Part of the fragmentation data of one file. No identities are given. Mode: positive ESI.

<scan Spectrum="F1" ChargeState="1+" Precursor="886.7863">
<mzs>71.085 243.207 245.226 249.219 327.291 373.343 577.499 577.526 587.496 589.517 590.524 591.525 599.496 600.021 600.500 601.514 603.539 613.519 616.526 869.754 870.759 886.785</mzs>
<intensities>77 59 50 45 52 41 43 33 162 999 137 78 639 32 45 142 47 84 39 291 87 611</intensities>
</scan>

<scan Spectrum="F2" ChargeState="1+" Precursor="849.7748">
<mzs>67.055 123.116 237.218 240.236 263.235 264.241 313.273 547.467 548.473 549.489 550.489 551.501 552.504 553.511 575.503 576.505 577.512 578.524 604.535 832.749 849.771</mzs>
<intensities>20 26 25 29 26 46 30 23 32 45 94 304 667 42 494 999 104 90 70 24 546</intensities>
</scan>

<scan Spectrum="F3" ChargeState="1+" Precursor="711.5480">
<mzs>74.096 288.916 309.194 343.228 575.741 576.857 643.765 694.665 702.879 711.553</mzs>
<intensities>136 105 29 38 29 12 53 17 35 999</intensities>
</scan>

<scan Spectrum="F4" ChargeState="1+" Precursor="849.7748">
<mzs>240.234 263.238 264.234 313.267 314.271 548.476 549.484 550.487 551.500 552.359 552.507 553.500 575.502 576.503 577.514 578.519 580.537 604.538 605.549 781.536 832.742 849.773</mzs>
<intensities>53 85 61 86 72 97 217 292 533 49 794 119 369 999 216 226 60 234 61 69 93 901</intensities>
</scan>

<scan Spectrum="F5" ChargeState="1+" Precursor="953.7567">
<mzs>46.065 109.099 121.050 284.951 369.344 407.357 415.276 441.877 526.346 623.501 649.522 671.504 871.940 921.528 953.755</mzs>
<intensities>112 13 26 8 15 9 18 13 6 8 7 11 21 8 999</intensities>
</scan>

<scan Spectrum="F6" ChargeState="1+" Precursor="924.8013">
<mzs>67.054 69.043 163.147 177.165 191.142 231.205 245.228 271.241 337.276 339.287 345.275 599.500 601.521 625.518 627.527 628.537 629.543 631.552 856.796 907.773 908.774 924.802</mzs>
<intensities>51 72 80 42 44 37 72 40 44 93 76 82 483 420 590 43 124 39 37 475 110 999</intensities>
</scan>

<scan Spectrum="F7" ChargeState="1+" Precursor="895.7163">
<mzs>226.951 313.273 464.878 468.356 501.265 535.360 549.480 586.873 587.497 613.486 750.748 759.583 790.011 803.852 815.761 822.884 863.147 895.712</mzs>
<intensities>33 19 9 20 7 13 6 12 21 5 17 9 11 6 18 19 9 999</intensities>
</scan>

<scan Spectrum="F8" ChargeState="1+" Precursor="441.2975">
<mzs>64.977 69.070 90.977 100.110 119.087 170.993 226.946 237.108 315.153 318.779 367.800 371.304 441.297</mzs>
<intensities>11 14 118 28 39 26 39 10 68 10 25 13 999</intensities>
</scan>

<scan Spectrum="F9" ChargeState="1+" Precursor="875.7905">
<mzs>81.071 95.086 107.083 339.287 575.501 576.505 577.510 578.521 601.515 602.516 603.532 604.537 605.539 858.759 875.787</mzs>
<intensities>30 38 21 37 557 999 95 61 37 95 232 474 47 40 604</intensities>
</scan>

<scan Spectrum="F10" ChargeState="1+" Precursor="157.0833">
<mzs>43.030 51.940 52.947 56.961 67.935 83.930 84.939 92.966 94.941 96.937 96.972 97.076 100.932 129.068 129.098</mzs>
<intensities>583 704 303 89 173 56 63 226 319 999 40 356 126 577 80</intensities>
</scan>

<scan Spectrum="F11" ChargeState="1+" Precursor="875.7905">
<mzs>46.065 69.070 575.502 576.505 577.516 578.517 601.519 602.521 603.533 604.536 605.539 858.759 875.786</mzs>
<intensities>33 26 508 999 104 77 51 105 274 522 48 53 655</intensities>
</scan>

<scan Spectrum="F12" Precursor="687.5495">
<mzs>100.111 156.010 241.228 269.211 278.892 289.922 355.073 356.069 358.074 414.904 415.885 442.294 442.340 550.949 619.008 646.959 653.475 659.590 659.687 666.973</mzs>
<intensities>363 50 127 320 230 178 49 354 52 63 737 284 27 375 440 211 161 999 45 94</intensities>
</scan>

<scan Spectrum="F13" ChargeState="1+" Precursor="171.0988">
<mzs>53.939 53.972 69.069 81.954 83.062 93.964 96.937 97.936 97.965 99.964 109.966 109.979 129.066</mzs>
<intensities>931 60 999 308 95 348 82 804 52 591 322 119 210</intensities>
</scan>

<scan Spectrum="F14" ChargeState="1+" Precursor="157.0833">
<mzs>41.039 52.948 56.942 83.928 92.968 94.941 96.938 97.099 98.971 130.063</mzs>
<intensities>318 702 196 114 113 99 999 153 51 53</intensities>
</scan>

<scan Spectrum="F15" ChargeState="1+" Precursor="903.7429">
<mzs>46.065 47.068 903.739</mzs>
<intensities>787 20 999</intensities>
</scan>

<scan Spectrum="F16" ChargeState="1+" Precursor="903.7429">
<mzs>46.065 47.068 903.738</mzs>
<intensities>746 17 999</intensities>
</scan>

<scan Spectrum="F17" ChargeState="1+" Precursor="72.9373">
<mzs>42.034 43.017 44.050 44.073 45.034 45.052 45.404 53.938 55.935 56.091 56.146 57.056 58.076 71.376 72.937</mzs>
<intensities>184 263 676 21 999 173 108 228 772 67 33 207 27 26 943</intensities>
</scan>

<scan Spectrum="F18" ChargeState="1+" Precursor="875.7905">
<mzs>57.071 81.070 83.085 109.101 263.236 264.240 313.271 575.502 576.506 577.516 578.521 579.524 601.518 602.522 603.527 604.537 858.758 875.789</mzs>
<intensities>25 42 34 20 73 23 24 470 910 384 698 42 354 811 105 122 128 999</intensities>
</scan>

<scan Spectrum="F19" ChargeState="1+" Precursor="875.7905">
<mzs>95.085 109.101 263.237 264.239 313.274 575.503 576.505 577.517 578.521 579.524 601.518 602.521 603.526 604.536 840.745 858.761 875.788</mzs>
<intensities>24 21 72 27 20 392 931 378 775 58 335 912 94 94 31 113 999</intensities>
</scan>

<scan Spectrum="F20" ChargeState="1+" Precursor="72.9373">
<mzs>41.038 42.034 43.018 43.034 44.050 45.033 45.061 45.314 55.935 56.046 58.040 70.064 72.937</mzs>
<intensities>176 121 76 107 625 692 14 40 98 54 120 119 999</intensities>
</scan>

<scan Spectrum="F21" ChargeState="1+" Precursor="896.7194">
<mzs>416.234 421.367 430.909 760.852 761.823 828.540 828.948 896.715</mzs>
<intensities>13 6 5 11 5 16 19 999</intensities>
</scan>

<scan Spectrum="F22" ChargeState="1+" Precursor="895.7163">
<mzs>90.977 645.814 691.782 889.206 895.713</mzs>
<intensities>16 7 6 5 999</intensities>
</scan>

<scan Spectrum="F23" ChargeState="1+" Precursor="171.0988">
<mzs>53.947 56.057 61.037 69.033 69.068 70.942 83.085 93.068 93.973 94.001 94.970 96.936 97.939 97.975</mzs>
<intensities>438 235 154 999 577 247 152 511 486 23 78 517 544 22</intensities>
</scan>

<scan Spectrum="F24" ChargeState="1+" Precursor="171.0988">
<mzs>53.939 55.055 62.990 71.086 78.042 96.938</mzs>
<intensities>233 999 908 704 465 839</intensities>
</scan>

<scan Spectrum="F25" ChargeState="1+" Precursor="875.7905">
<mzs>81.070 95.086 245.224 263.237 264.238 313.272 575.502 576.506 577.517 578.522 579.524 601.518 602.522 603.526 604.537 858.762 875.789</mzs>
<intensities>20 22 22 68 45 24 381 767 400 764 45 360 927 75 19 105 999</intensities>
</scan>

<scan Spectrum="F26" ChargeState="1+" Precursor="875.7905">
<mzs>95.085 263.235 264.239 313.272 575.502 576.505 577.516 578.521 579.522 601.517 602.522 603.524 858.760 875.788</mzs>
<intensities>25 84 39 24 398 793 404 765 53 390 958 94 122 999</intensities>
</scan>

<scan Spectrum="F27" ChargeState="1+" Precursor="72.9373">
<mzs>41.038 43.018 44.050 45.033 48.341 55.935 72.937</mzs>
<intensities>306 448 407 96 26 931 999</intensities>
</scan>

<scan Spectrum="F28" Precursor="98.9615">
<mzs>70.942 80.974</mzs>
<intensities>208 999</intensities>
</scan>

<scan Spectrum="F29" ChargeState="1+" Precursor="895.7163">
<mzs>245.743 365.290 623.829 624.839 646.761 828.555 895.716</mzs>
<intensities>6 9 8 5 5 15 999</intensities>
</scan>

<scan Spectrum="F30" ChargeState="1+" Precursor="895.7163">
<mzs>244.890 760.086 832.707 895.713</mzs>
<intensities>6 9 7 999</intensities>
</scan>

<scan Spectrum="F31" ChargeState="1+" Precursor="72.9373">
<mzs>41.039 43.018 44.050 45.015 45.034 45.053 55.018 55.934 56.051 56.309 72.937</mzs>
<intensities>167 151 205 203 999 387 131 838 268 43 925</intensities>
</scan>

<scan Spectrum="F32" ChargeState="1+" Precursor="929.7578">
<mzs>74.097 200.171 226.952 519.317 521.867 597.489 598.476 611.832 621.481 682.758 923.375 929.754</mzs>
<intensities>351 23 73 13 21 18 8 16 9 13 12 999</intensities>
</scan>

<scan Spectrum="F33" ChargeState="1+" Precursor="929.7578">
<mzs>46.066 74.097 161.130 226.956 339.283 528.166 601.521 638.932 649.526 673.497 807.811 831.611 861.841 909.765 928.216 929.754</mzs>
<intensities>43 237 34 26 6 10 8 7 17 20 18 10 9 13 12 999</intensities>
</scan>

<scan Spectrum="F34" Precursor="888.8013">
<mzs>226.954 239.081 346.102 357.423 591.524 628.535 628.767 706.725 744.769 838.120 853.730 871.419 880.543 888.798</mzs>
<intensities>23 153 45 12 17 143 10 35 42 39 21 46 7 999</intensities>
</scan>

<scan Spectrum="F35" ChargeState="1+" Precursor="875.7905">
<mzs>81.070 245.226 263.236 264.238 265.251 313.271 339.287 575.502 576.505 577.517 578.521 579.524 601.517 602.521 603.524 604.535 858.761 859.761 875.787</mzs>
<intensities>20 19 70 44 25 34 20 364 726 357 743 55 343 901 85 23 128 23 999</intensities>
</scan>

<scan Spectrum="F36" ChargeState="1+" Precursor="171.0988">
<mzs>68.982 69.069 93.974 94.974 96.937 96.966 97.939 143.086 171.095</mzs>
<intensities>56 467 599 441 999 67 405 36 495</intensities>
</scan>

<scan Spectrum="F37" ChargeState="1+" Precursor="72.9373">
<mzs>41.039 43.330 45.033 53.037 55.935 56.050 72.938</mzs>
<intensities>293 25 905 194 779 277 999</intensities>
</scan>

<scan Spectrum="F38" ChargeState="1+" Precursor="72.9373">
<mzs>42.034 43.018 44.050 44.076 45.034 55.936 56.048 57.058 72.937</mzs>
<intensities>47 158 574 21 842 474 29 131 999</intensities>
</scan>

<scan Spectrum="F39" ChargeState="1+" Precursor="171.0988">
<mzs>58.942 58.963 84.081 84.115 86.952 93.966 97.937 127.051</mzs>
<intensities>608 59 999 33 124 400 556 154</intensities>
</scan>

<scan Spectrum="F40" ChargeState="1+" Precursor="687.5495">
<mzs>41.038 57.071 158.957 221.134 268.319 280.894 280.944 319.219 330.905 388.889 418.454 429.321 448.100 506.143 542.052 571.365 619.513 670.843</mzs>
<intensities>942 374 38 314 178 570 50 173 497 278 50 36 412 104 459 154 340 999</intensities>
</scan>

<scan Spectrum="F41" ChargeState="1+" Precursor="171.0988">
<mzs>52.940 53.949 57.068 68.936 68.975 93.968 94.943 94.973 96.939 97.937 111.906 112.073 115.050 125.971 137.961</mzs>
<intensities>85 320 120 999 27 61 225 344 299 273 257 72 242 199 61</intensities>
</scan>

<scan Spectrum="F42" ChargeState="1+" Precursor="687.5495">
<mzs>158.965 235.935 238.110 269.205 269.251 319.219 395.224 415.860 419.093 430.077 431.074 435.860 551.175 621.820 687.554</mzs>
<intensities>41 243 187 291 19 65 85 32 103 87 41 113 37 197 999</intensities>
</scan>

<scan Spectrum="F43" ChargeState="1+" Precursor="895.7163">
<mzs>227.116 559.275 598.847 607.090 692.845 827.845 892.317 895.715</mzs>
<intensities>6 13 7 6 22 16 9 999</intensities>
</scan>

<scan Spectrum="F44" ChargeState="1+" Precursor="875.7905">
<mzs>95.085 97.101 109.100 121.100 240.236 245.224 263.235 264.240 313.271 574.489 575.502 576.505 577.516 578.521 579.523 601.517 602.521 603.527 604.538 840.748 858.758 875.787</mzs>
<intensities>41 21 26 21 21 27 66 55 33 26 363 840 457 829 74 343 803 79 51 21 147 999</intensities>
</scan>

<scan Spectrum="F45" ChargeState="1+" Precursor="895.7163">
<mzs>127.044 244.906 248.093 252.895 460.043 526.843 594.920 624.777 635.710 692.835 732.800 760.815 895.714</mzs>
<intensities>31 8 16 15 5 14 6 8 28 11 6 13 999</intensities>
</scan>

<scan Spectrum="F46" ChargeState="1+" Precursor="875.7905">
<mzs>67.054 81.069 95.086 239.237 245.225 263.235 264.240 313.272 339.292 574.492 575.501 576.505 577.516 578.521 579.519 601.517 602.520 603.526 604.537 840.745 858.758 875.787</mzs>
<intensities>19 28 22 25 22 90 19 22 27 24 432 737 445 703 54 347 910 107 40 19 117 999</intensities>
</scan>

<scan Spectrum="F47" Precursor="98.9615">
<mzs>53.938 70.939 71.932 80.973 81.050 82.071</mzs>
<intensities>98 66 76 999 33 225</intensities>
</scan>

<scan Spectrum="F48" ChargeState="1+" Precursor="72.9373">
<mzs>41.039 42.033 43.018 44.014 44.050 45.033 45.134 55.935 55.968 56.049 70.065 72.936</mzs>
<intensities>154 15 118 64 259 354 16 528 15 45 67 999</intensities>
</scan>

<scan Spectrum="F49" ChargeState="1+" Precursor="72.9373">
<mzs>41.039 43.017 44.050 45.034 45.059 46.066 54.872 55.265 55.656 55.934 56.017 70.065 72.936</mzs>
<intensities>392 124 413 999 36 93 45 52 21 726 22 101 821</intensities>
</scan>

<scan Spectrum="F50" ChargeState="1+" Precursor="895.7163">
<mzs>89.107 227.951 455.690 482.852 576.510 623.780 713.339 794.818 826.782 874.678 874.812 895.712</mzs>
<intensities>21 23 7 25 19 45 10 31 16 8 16 999</intensities>
</scan>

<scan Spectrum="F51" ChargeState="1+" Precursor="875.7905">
<mzs>81.070 83.085 85.100 95.084 121.100 151.147 245.227 263.235 264.240 574.491 575.501 576.506 577.519 578.520 579.524 601.517 602.521 603.524 604.539 842.449 858.763 875.788</mzs>
<intensities>44 42 29 49 29 36 55 103 45 58 607 920 469 763 72 335 865 80 205 36 165 999</intensities>
</scan>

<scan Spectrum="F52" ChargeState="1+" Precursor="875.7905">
<mzs>71.087 85.101 151.150 263.236 264.237 339.292 340.286 573.482 574.485 575.501 576.506 577.518 578.519 579.519 601.518 602.521 603.530 604.536 807.569 840.739 858.765 875.787</mzs>
<intensities>37 49 37 110 92 34 34 45 92 418 791 484 860 69 309 795 104 97 36 35 99 999</intensities>
</scan>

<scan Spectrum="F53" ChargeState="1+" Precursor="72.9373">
<mzs>41.039 41.198 43.018 43.038 44.050 45.017 45.034 46.066 55.935 56.048 67.206 72.937</mzs>
<intensities>212 14 396 94 613 92 201 130 540 29 14 999</intensities>
</scan>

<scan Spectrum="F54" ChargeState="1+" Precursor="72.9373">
<mzs>41.039 41.132 42.034 43.017 43.055 44.013 44.050 45.033 55.934 57.058 72.936</mzs>
<intensities>67 47 80 108 104 55 132 202 999 194 415</intensities>
</scan>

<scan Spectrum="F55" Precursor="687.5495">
<mzs>59.049 64.977 73.045 226.956 269.216 278.892 319.221 398.899 414.870 430.089 431.088 447.708 470.099 533.856 595.760 620.353 628.019 683.774</mzs>
<intensities>226 717 142 302 32 166 999 380 397 161 41 74 192 218 132 111 245 82</intensities>
</scan>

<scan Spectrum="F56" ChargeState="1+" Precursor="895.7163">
<mzs>64.977 158.961 226.952 255.906 283.187 455.148 545.835 592.831 608.580 623.804 624.832 684.631 770.845 895.711</mzs>
<intensities>44 35 103 6 9 23 8 17 21 10 19 6 12 999</intensities>
</scan>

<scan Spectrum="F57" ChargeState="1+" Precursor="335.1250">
<mzs>43.053 90.977 91.007 172.856 207.096 223.064 236.028 271.958 277.133 303.228 335.126</mzs>
<intensities>52 713 16 25 215 159 27 90 50 185 999</intensities>
</scan>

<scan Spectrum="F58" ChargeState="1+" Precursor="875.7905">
<mzs>57.071 64.977 85.101 95.084 97.101 245.228 246.230 314.275 339.289 573.485 574.488 575.502 576.506 577.516 578.520 601.517 602.521 603.525 604.531 606.553 858.757 875.787</mzs>
<intensities>65 33 46 34 36 37 35 38 65 82 64 416 856 478 461 386 999 92 117 65 117 924</intensities>
</scan>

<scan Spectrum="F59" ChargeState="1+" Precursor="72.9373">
<mzs>43.018 43.035 44.051 45.033 55.935 72.937</mzs>
<intensities>84 195 132 588 868 999</intensities>
</scan>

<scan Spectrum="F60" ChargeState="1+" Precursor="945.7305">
<mzs>90.977 100.112 158.965 294.928 362.921 370.351 430.906 646.587 663.460 766.835 809.588 858.578 876.931 877.981 943.986 945.734</mzs>
<intensities>65 18 19 19 10 23 34 27 54 7 26 9 17 7 12 999</intensities>
</scan>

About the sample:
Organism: Homo sapiens
MS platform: 6545 Q-TOF LC/MS
Project: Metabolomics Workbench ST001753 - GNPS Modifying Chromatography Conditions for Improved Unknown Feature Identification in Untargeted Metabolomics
